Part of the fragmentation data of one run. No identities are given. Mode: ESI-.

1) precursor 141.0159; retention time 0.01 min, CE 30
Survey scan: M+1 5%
Dominant | 80.6460 89.4778 104.3740

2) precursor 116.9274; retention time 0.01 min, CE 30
Dominant | 116.9269
Intermediate | 99.9246
Minor | 90.0080

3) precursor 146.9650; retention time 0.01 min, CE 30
Dominant | 81.9636 108.7354 115.4336 123.1395 130.6358

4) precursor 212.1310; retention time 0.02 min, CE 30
Dominant | 146.0966 148.1122
Intermediate | 92.0494 136.0427 141.0003 156.0116

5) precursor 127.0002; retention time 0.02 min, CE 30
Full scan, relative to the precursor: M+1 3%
Dominant | 102.1710

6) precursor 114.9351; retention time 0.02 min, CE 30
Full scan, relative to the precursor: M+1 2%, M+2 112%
Dominant | 114.9351
Minor | 115.0290

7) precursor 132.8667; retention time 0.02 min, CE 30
Dominant | 132.8668
Minor | 132.8976 133.0397

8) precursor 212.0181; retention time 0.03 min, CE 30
Dominant | 146.0965 148.1122
Intermediate | 92.0493 136.0426 141.0004 156.0113

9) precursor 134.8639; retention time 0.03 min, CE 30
Dominant | 134.8642
Minor | 101.1311 122.9904

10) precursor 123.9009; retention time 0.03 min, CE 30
Dominant | 123.9009
Minor | 98.0393 107.4921

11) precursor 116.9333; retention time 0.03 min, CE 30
Dominant | 116.9337
Intermediate | 99.9246
Minor | 90.0086

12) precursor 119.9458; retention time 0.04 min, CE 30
Dominant | 77.2855 92.9521

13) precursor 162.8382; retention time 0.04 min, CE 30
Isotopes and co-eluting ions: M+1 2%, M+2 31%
Dominant | 162.8382
Minor | 125.8985

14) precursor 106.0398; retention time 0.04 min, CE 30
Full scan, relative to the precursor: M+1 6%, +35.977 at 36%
Dominant | 106.0399
Minor | 71.7815 79.7080 83.4788

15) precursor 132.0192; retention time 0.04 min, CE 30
Dominant | 77.0132 91.0291 123.1428

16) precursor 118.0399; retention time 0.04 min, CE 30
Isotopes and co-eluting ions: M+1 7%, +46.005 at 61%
Dominant | 91.0288 118.0397
Minor | 100.9244

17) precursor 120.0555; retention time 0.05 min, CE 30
Dominant | 120.0555
Minor | 76.4946 78.2014 79.0290 95.1794

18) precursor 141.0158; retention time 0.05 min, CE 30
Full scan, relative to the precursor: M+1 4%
Dominant | 141.0192
Intermediate | 78.2754 83.0688 95.1612 101.6330

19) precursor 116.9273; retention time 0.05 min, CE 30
Dominant | 116.9264
Intermediate | 99.9247
Minor | 90.0084 94.9310

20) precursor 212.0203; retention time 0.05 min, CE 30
Dominant | 146.0965 148.1121
Intermediate | 92.0493 136.0428 141.0004 156.0113

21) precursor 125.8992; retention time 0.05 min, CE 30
Dominant | 125.8986
Minor | 82.1051 86.9656 94.3800

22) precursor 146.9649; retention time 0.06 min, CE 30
Dominant | 74.9658 77.1135 80.4732 82.0692

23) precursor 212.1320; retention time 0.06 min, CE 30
Dominant | 146.0965 148.1121
Intermediate | 92.0493 136.0427 141.0005 156.0115
Minor | 134.0270

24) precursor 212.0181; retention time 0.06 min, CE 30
Dominant | 146.0965 148.1122
Intermediate | 92.0493 136.0427 141.0006 156.0114

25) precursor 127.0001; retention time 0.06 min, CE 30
Dominant | 108.2924

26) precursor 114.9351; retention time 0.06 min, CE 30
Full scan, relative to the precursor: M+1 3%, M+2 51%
Dominant | 114.9351
Minor | 97.9300

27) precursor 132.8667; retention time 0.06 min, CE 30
Dominant | 132.8668
Minor | 132.8993 133.0398 133.0507

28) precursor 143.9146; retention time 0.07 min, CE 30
Dominant | 99.9246
Intermediate | 143.9150

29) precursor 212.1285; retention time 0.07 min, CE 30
Dominant | 146.0965 148.1122
Intermediate | 92.0493 136.0427 141.0005 156.0114
Minor | 134.0271

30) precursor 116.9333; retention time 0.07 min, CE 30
Dominant | 99.9246
Minor | 90.0082

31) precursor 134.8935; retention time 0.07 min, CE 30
Dominant | 134.8936
Minor | 77.0359 99.9245

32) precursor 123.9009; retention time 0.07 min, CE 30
Dominant | 123.9009
Minor | 107.1553

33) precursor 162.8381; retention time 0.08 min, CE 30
Dominant | 162.8382
Minor | 93.8672 125.8987 127.8962

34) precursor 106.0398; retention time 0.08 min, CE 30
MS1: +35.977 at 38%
Dominant | 106.0400
Minor | 72.5728 75.2766 78.3815

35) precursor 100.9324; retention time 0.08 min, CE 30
Dominant | 100.9325
Minor | 72.5362 75.1487 96.6308

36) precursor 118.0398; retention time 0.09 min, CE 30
Dominant | 100.9246 118.0397
Intermediate | 91.0287
Minor | 103.9366 104.0579

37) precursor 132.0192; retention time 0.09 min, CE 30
Dominant | 77.0131 91.0288
Intermediate | 86.4120 117.7972 122.7763

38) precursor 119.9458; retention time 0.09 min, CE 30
Dominant | 99.9246
Intermediate | 79.0291 84.0557

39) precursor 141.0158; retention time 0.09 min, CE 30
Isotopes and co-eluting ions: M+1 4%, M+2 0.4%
Dominant | 114.0087 114.9635

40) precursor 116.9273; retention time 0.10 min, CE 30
Dominant | 116.9269
Intermediate | 99.9246

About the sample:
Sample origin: Homo sapiens
Instrument: Thermo Q Exactive HF hybrid Orbitrap
Preparation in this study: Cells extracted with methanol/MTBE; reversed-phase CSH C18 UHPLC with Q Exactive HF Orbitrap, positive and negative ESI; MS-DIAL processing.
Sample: method: reversed phase C18, negative mode; mass range: lowmz; material: iPSC-derived cardiomyocytes; genotype: HADHA mutant; time: 6 days; treatment: fatty acid supplementation
Data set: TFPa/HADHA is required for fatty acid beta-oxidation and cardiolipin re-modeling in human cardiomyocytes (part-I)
